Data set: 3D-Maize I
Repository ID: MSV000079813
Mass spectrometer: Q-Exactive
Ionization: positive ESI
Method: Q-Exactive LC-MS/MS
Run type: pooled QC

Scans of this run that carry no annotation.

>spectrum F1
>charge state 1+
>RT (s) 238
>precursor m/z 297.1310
# M/Z intensity
84.9608 0.05
103.0766 0.03
133.0875 0.02
159.9760 0.02
208.1434 0.02
212.7822 0.02
232.9282 0.12
250.9418 0.10
251.1273 0.03
297.1309 1.00
//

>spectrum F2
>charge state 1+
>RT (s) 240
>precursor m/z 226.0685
# M/Z intensity
84.9608 0.04
86.0611 0.05
90.9771 0.80
95.0868 0.04
97.0294 0.04
128.9516 0.05
146.9629 0.06
158.0811 1.00
158.9653 0.06
159.0868 0.10
161.9712 0.04
162.0094 0.09
163.0040 0.03
163.9406 0.16
181.1248 0.13
181.9535 0.10
186.9594 0.09
207.1386 0.05
209.1561 0.04
//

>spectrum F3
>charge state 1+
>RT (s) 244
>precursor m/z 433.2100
# M/Z intensity
83.0497 0.05
111.0457 0.13
127.0770 0.05
129.0565 0.05
155.0702 1.00
156.0737 0.10
173.0809 0.26
217.1071 0.14
220.9383 0.03
389.1815 0.09
433.2064 0.34
//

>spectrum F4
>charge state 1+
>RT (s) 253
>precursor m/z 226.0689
# M/Z intensity
81.0711 0.08
83.0869 0.09
84.9612 0.08
86.0614 0.08
90.9771 0.86
95.0871 0.10
97.0662 0.04
107.0867 0.06
109.1028 0.08
121.1025 0.03
135.1181 0.03
146.9631 0.07
158.0812 1.00
158.9655 0.06
159.0864 0.07
162.0097 0.07
163.1503 0.08
163.9404 0.14
181.9511 0.13
186.9583 0.04
191.1456 0.03
209.1540 0.16
//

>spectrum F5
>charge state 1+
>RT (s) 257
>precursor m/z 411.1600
# M/Z intensity
90.9783 0.02
102.8867 0.02
111.8422 0.02
411.1625 1.00
//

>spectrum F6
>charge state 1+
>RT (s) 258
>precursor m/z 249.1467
# M/Z intensity
86.0613 0.34
87.0454 0.15
158.0825 0.13
161.0830 0.09
187.0967 0.09
225.8250 0.09
226.9562 0.09
246.1826 0.08
249.1461 1.00
//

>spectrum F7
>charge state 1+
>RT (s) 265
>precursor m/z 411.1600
# M/Z intensity
77.1876 0.03
136.6409 0.03
153.9365 0.03
184.4641 0.03
196.5221 0.03
217.4722 0.03
411.1617 1.00
//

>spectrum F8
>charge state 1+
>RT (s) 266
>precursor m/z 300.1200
# M/Z intensity
240.2325 0.09
268.0699 0.05
268.0968 1.00
269.1000 0.23
286.1075 0.54
287.1112 0.11
//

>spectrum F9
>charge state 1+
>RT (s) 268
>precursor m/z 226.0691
# M/Z intensity
81.0709 0.04
83.0870 0.10
84.9611 0.08
86.0614 0.08
87.0452 0.03
90.9772 0.84
91.0547 0.33
95.0870 0.09
107.0866 0.04
128.9526 0.07
146.9628 0.06
158.0834 1.00
158.9665 0.07
159.0865 0.10
161.9709 0.04
162.0097 0.09
163.1497 0.03
163.9425 0.13
181.9537 0.11
186.9585 0.04
209.1571 0.09
//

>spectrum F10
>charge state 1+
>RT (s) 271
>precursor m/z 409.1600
# M/Z intensity
90.9780 0.08
94.9187 0.05
96.9818 0.05
100.1066 0.04
104.1162 0.04
152.0572 0.06
182.9949 0.05
213.0920 0.05
380.7376 0.05
409.1619 1.00
//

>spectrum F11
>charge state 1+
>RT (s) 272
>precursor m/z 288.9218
# M/Z intensity
83.0870 0.56
87.0454 0.05
90.9772 1.00
101.0972 0.05
109.1024 0.04
116.0718 0.07
119.0350 0.04
151.9897 0.04
173.1186 0.05
179.8649 0.04
207.0329 0.04
220.9347 0.32
242.2506 0.05
267.0621 0.14
//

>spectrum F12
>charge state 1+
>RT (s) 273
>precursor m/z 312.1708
# M/Z intensity
84.9609 0.08
89.0607 0.04
90.9779 0.04
103.0769 0.05
133.0872 0.05
147.1034 0.05
163.8937 0.04
174.9016 0.05
192.9136 0.20
202.0410 0.04
210.9238 0.09
238.9194 0.08
248.9046 0.22
266.0839 0.12
266.9160 0.17
267.1126 1.00
268.1165 0.28
269.1218 0.04
284.0961 0.15
293.9142 0.03
295.1927 0.08
//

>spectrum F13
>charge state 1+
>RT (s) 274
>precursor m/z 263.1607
# M/Z intensity
86.0611 0.04
87.0448 0.14
158.0835 1.00
159.0868 0.08
172.0993 0.21
218.1054 0.04
263.1620 0.37
//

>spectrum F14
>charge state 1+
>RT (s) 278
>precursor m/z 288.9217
# M/Z intensity
83.0861 0.24
87.0453 0.06
90.9772 1.00
149.8996 0.04
172.0990 0.04
181.1615 0.04
186.1145 0.04
220.9351 0.31
225.1876 0.04
227.1668 0.17
267.0604 0.05
//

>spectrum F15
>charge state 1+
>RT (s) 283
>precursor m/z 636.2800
# M/Z intensity
251.1263 0.09
323.1116 0.05
323.1464 1.00
324.1496 0.20
336.0833 0.03
336.1203 0.49
337.1228 0.10
//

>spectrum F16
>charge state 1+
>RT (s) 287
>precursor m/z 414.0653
# M/Z intensity
101.0721 0.04
102.0926 0.05
102.1294 0.31
268.0965 0.45
269.1047 0.09
286.1076 0.24
287.1150 0.04
316.0910 0.06
326.0475 0.12
342.0420 0.23
343.0516 0.07
370.0302 0.04
370.0735 1.00
371.0767 0.31
398.0908 0.11
414.0639 0.28
//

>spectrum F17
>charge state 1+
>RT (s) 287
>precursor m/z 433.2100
# M/Z intensity
83.0506 0.08
111.0456 0.14
127.0772 0.04
129.0549 0.05
155.0702 1.00
156.0737 0.10
173.0809 0.21
217.1071 0.14
389.1807 0.07
433.2068 0.40
//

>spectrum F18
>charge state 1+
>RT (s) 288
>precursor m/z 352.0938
# M/Z intensity
86.0613 0.09
102.1143 0.07
182.7793 0.07
268.1017 0.32
286.1121 0.08
305.0851 0.10
316.0882 0.12
319.1019 0.11
328.1035 0.26
333.1187 0.64
334.1085 0.09
342.1175 1.00
//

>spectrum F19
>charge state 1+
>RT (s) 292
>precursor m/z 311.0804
# M/Z intensity
83.0860 0.17
84.9602 0.12
110.9768 0.13
128.9860 0.39
146.9964 1.00
165.0068 0.19
174.9937 0.06
201.0070 0.21
219.0172 0.13
248.9046 0.06
265.0784 0.11
266.0807 0.33
266.9137 0.05
283.0894 0.07
284.0914 0.58
311.0798 0.41
//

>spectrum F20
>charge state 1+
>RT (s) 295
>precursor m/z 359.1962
# M/Z intensity
268.0570 0.03
268.0696 0.05
268.0966 1.00
269.0998 0.22
286.0774 0.03
286.1072 0.62
287.1104 0.14
314.1382 0.11
//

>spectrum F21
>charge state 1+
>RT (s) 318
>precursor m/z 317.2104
# M/Z intensity
95.0860 0.07
107.0858 0.07
109.1013 0.07
113.0600 0.55
121.1026 0.05
133.1030 0.09
135.1168 0.14
159.1190 0.09
173.1325 0.10
175.1507 0.05
181.0857 0.11
203.1437 0.11
231.1379 0.85
232.1413 0.17
247.1690 0.07
253.2160 0.08
255.1991 0.05
261.1849 0.17
271.1723 0.06
299.2001 0.08
301.2154 0.11
317.2103 1.00
//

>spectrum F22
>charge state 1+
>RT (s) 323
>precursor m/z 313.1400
# M/Z intensity
91.0547 1.00
92.0580 0.09
149.0233 0.45
150.0266 0.05
268.0967 0.71
269.1000 0.09
279.2318 0.05
286.1072 0.45
287.1102 0.06
//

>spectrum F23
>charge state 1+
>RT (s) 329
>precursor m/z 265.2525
# M/Z intensity
79.0555 0.15
81.0705 0.77
83.0861 0.62
85.0654 0.27
93.0713 0.23
95.0860 1.00
97.1017 0.62
98.9846 0.41
107.0859 0.28
109.1016 0.74
111.1171 0.17
121.1014 0.46
123.1170 0.37
135.1169 0.44
137.1328 0.21
149.1345 0.33
151.1501 0.14
163.1501 0.18
165.1660 0.13
225.1273 0.31
231.2137 0.13
247.2421 0.44
//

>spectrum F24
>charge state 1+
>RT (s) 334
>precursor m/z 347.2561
# M/Z intensity
81.0712 0.02
83.0867 0.02
87.0454 0.02
95.0870 0.05
97.1025 0.02
107.0869 0.01
109.1023 0.04
123.1182 0.01
127.1128 0.04
145.1028 0.01
174.1292 0.03
215.1814 0.02
283.2289 0.01
285.2228 0.07
301.2196 0.03
303.2307 0.18
304.2400 0.01
305.2500 0.02
307.1952 0.01
307.2266 0.02
331.2673 0.02
347.2558 1.00
//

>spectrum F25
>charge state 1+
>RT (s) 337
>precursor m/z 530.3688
# M/Z intensity
85.1026 0.38
87.0453 0.24
89.0612 1.00
109.1025 0.07
115.0226 0.08
121.0665 0.97
133.0859 0.75
143.0181 0.30
147.0821 0.15
149.0973 0.10
165.0909 0.60
177.1142 0.11
196.8311 0.07
209.1191 0.10
247.2092 0.35
248.2119 0.08
291.2367 0.46
292.2385 0.08
359.2058 0.45
360.2140 0.11
485.3554 0.16
495.5938 0.07
//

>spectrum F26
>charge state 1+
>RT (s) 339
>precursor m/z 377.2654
# M/Z intensity
81.0708 0.02
89.0610 0.03
95.0869 0.04
107.0871 0.02
109.1028 0.03
308.0938 0.01
331.2609 0.12
332.2686 0.02
333.2461 0.07
333.2814 0.01
335.1700 0.01
336.0833 0.02
336.1205 0.41
337.1239 0.13
377.2653 1.00
//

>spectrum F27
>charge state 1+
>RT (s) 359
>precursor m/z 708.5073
# M/Z intensity
95.0174 0.04
101.0975 0.06
289.2197 0.04
327.0779 0.09
383.1406 0.29
384.1450 0.10
439.2032 0.61
440.2060 0.18
457.4082 0.05
495.1970 0.04
495.2655 1.00
496.2694 0.36
497.2752 0.05
551.3279 0.47
552.3329 0.19
607.3906 0.44
608.3940 0.24
609.4016 0.04
663.4531 0.33
664.4561 0.23
665.4728 0.04
//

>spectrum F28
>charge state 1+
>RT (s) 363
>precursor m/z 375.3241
# M/Z intensity
81.0708 0.04
83.0869 0.02
93.0711 0.02
95.0872 0.07
109.1024 0.03
121.1028 0.02
135.1192 0.01
147.1192 0.02
201.1402 0.02
202.9227 0.02
264.9534 0.02
336.1205 0.31
355.8423 0.01
375.3235 1.00
//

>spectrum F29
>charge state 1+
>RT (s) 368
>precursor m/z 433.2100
# M/Z intensity
83.0505 0.08
111.0445 0.13
127.0764 0.03
149.0253 0.06
155.0702 1.00
156.0739 0.12
173.0809 0.22
217.1071 0.17
389.1806 0.10
433.2108 0.33
//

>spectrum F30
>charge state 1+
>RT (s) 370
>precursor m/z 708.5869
# M/Z intensity
83.0869 0.33
85.0774 0.07
95.0173 0.38
101.0966 1.00
147.0489 0.22
255.0109 0.07
262.7119 0.06
289.2193 0.85
290.2256 0.13
293.0370 0.06
298.2744 0.06
357.3255 0.08
358.3345 0.07
403.6730 0.06
439.2133 0.30
457.4062 0.64
458.4162 0.11
495.2696 0.12
516.8469 0.08
551.3362 0.11
657.4183 0.07
//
